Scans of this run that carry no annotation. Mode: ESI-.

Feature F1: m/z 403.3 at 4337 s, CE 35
major (over 33%): 339.2 357.1 385.4. moderate (8 to 33%): 135.0 185.1 218.9 233.0 261.0 309.3 311.2 341.3 351.4 359.3 367.5 371.6 387.3. minor (up to 8%): 317.3 382.9.

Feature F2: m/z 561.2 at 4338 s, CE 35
major (over 33%): 313.4 515.2 516.9 523.5 543.0. moderate (8 to 33%): 287.2 399.1 413.0 463.5 464.6 473.2 477.3 493.1 511.4 514.4 525.4 545.3 546.2.

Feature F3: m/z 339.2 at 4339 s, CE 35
major (over 33%): 321.2. moderate (8 to 33%): 323.4. minor (up to 8%): 183.1 243.7 245.2 268.6 275.2 295.1 303.3 319.1 322.3.

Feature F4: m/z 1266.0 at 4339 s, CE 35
major (over 33%): 1106.0. minor (up to 8%): 1205.4 1266.4.

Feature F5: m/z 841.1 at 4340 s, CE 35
major (over 33%): 496.2 545.4 554.5 622.3 683.5 742.4 766.9 770.4 805.6 823.1 824.0. moderate (8 to 33%): 439.2 510.4 638.5 703.6 763.0 794.9 818.4.

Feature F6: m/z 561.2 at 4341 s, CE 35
major (over 33%): 465.4 515.1 543.2. moderate (8 to 33%): 239.9 267.3 339.9 372.1 485.4 491.2 492.9 498.5 507.6 512.2 515.7 524.2 525.1 530.2. minor (up to 8%): 411.4.

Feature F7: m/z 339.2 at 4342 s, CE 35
major (over 33%): 321.2. moderate (8 to 33%): 295.3. minor (up to 8%): 172.1 183.0 208.8 227.2 271.2 297.3 311.6 321.9 323.3.

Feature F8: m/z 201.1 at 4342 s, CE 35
major (over 33%): 58.9 183.1. moderate (8 to 33%): 103.2 127.0 139.1 154.9 157.1 185.1. minor (up to 8%): 75.2 93.2 106.9 121.1 130.0 155.6 173.2 183.8.

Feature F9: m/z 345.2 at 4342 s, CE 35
major (over 33%): 327.3. moderate (8 to 33%): 265.3 301.0 309.3 311.4. minor (up to 8%): 207.3 208.9 215.0 231.9 243.3 247.3 248.9 257.3 281.3 285.1 299.2 310.2 329.9.

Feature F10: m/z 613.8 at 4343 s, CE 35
major (over 33%): 390.1 500.3 517.3 521.8 541.3 567.4 595.5. moderate (8 to 33%): 241.2 352.0 373.8 411.6 516.2 518.6 545.6 568.0 579.6 585.9 596.9.

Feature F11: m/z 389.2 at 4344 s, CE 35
major (over 33%): 371.2. moderate (8 to 33%): 129.0 261.1 275.3 343.3 353.2 372.5. minor (up to 8%): 171.2 215.2 233.1 247.2 289.3 327.3 345.3 354.1 369.2 371.9 373.2.

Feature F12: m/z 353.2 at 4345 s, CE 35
major (over 33%): 335.3. moderate (8 to 33%): 259.3 337.4. minor (up to 8%): 257.1 268.9 307.0 309.2 317.2.

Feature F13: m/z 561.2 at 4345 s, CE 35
major (over 33%): 500.2 514.5 515.4 524.3 535.7 543.4. moderate (8 to 33%): 230.0 281.4 385.5 415.4 462.5 470.5 471.2 485.3 501.3 504.5 525.5 542.4.

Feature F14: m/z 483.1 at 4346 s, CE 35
major (over 33%): 437.3 445.4 446.4 447.3 461.1 465.3. moderate (8 to 33%): 183.0 283.1 297.3 332.1 339.2 356.4 386.2 386.9 415.3 429.1 438.9 439.6.

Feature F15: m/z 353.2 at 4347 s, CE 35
major (over 33%): 335.3. moderate (8 to 33%): 259.3 337.3. minor (up to 8%): 227.0 269.2 277.3 281.2 285.4 297.3 306.9 317.2 318.0 336.5.

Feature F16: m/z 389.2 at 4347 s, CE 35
major (over 33%): 371.4. moderate (8 to 33%): 129.2 247.2 261.2 289.2 343.2 345.0 353.2. minor (up to 8%): 159.1 191.3 205.2 214.9 275.2 301.7 329.6 346.0 359.6 373.2.

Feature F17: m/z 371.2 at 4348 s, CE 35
major (over 33%): 353.3. minor (up to 8%): 229.2 245.3 259.1 277.3 311.4 325.2 327.4 335.3 343.3 355.4.

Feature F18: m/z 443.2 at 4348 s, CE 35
major (over 33%): 277.4 397.2 407.2 425.3. moderate (8 to 33%): 255.0 297.4 327.1 335.3 337.2 349.3 353.3 355.3 357.3 381.0 387.4 399.4 408.1 424.6.

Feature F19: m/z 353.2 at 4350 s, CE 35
major (over 33%): 335.3. moderate (8 to 33%): 259.4 337.3. minor (up to 8%): 257.3 283.2 307.1 317.1 336.3.

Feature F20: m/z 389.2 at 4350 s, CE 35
major (over 33%): 343.4 371.1. moderate (8 to 33%): 205.1 213.2 243.3 247.2 261.1 275.2 277.0 285.3 289.2 317.2 327.5 329.3 342.7 345.4 353.2. minor (up to 8%): 372.5.

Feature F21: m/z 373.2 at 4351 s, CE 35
major (over 33%): 355.3. moderate (8 to 33%): 329.2 337.3 354.6 356.6 357.3. minor (up to 8%): 203.2 230.9 241.2 255.1 273.5 279.4 283.2 297.4 311.3 321.4 327.3 341.5.

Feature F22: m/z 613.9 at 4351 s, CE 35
major (over 33%): 339.3 394.2 410.2 539.3 544.9 546.3 553.5 566.7 568.2 569.3 570.3 572.0 595.4. moderate (8 to 33%): 252.1 489.2 516.3 577.7 596.5.

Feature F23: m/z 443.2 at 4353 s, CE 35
major (over 33%): 271.3 275.3 337.3 339.5 353.3 398.9 407.0 423.1 424.8 425.5 426.2. moderate (8 to 33%): 159.1 297.1 335.1 368.6 397.3 408.0 416.1.

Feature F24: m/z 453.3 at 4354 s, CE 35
major (over 33%): 407.3. moderate (8 to 33%): 415.4 435.1. minor (up to 8%): 186.2 200.8 281.1 287.2 323.2 355.1 356.9 377.7 393.2 409.3 410.0 411.7 416.9 436.0 439.3.

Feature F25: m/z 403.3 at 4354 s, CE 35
major (over 33%): 339.3 357.2 385.3. moderate (8 to 33%): 289.1 343.0 359.3 364.9 366.2 367.2. minor (up to 8%): 151.0 257.2 268.8 331.3 341.6 355.9 369.3 375.1 387.4.

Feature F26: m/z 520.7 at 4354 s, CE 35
major (over 33%): 474.3 475.2 482.2 484.2 485.1 501.6. moderate (8 to 33%): 325.4 409.9 412.4 428.9 431.5 452.5 459.9 461.2 463.2 483.6 502.4 503.3.

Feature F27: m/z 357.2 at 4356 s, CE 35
major (over 33%): 339.3. moderate (8 to 33%): 323.3 341.4. minor (up to 8%): 285.2 297.3 299.4 311.1 313.3 315.3 321.3 325.4 340.1.

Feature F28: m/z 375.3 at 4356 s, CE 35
major (over 33%): 357.1. moderate (8 to 33%): 329.2 339.6 343.4 348.1. minor (up to 8%): 157.2 173.0 204.2 233.1 271.0 289.1 303.1 311.3 330.2 331.1 341.3 358.1 359.1.

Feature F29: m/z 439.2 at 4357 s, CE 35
major (over 33%): 393.1 395.5 403.3 421.2. moderate (8 to 33%): 162.9 255.1 270.2 351.3 358.6 371.3 376.5 380.7 401.1 419.0 423.3 439.0. minor (up to 8%): 283.0 365.9.

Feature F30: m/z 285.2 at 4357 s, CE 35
major (over 33%): 241.2 267.2 269.2. minor (up to 8%): 155.0 197.8 201.2 213.1 221.7 223.2 225.1 239.1 268.1.

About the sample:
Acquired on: LTQ-FT (Thermo Fisher Scientific)
Run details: blank or medium control
Title: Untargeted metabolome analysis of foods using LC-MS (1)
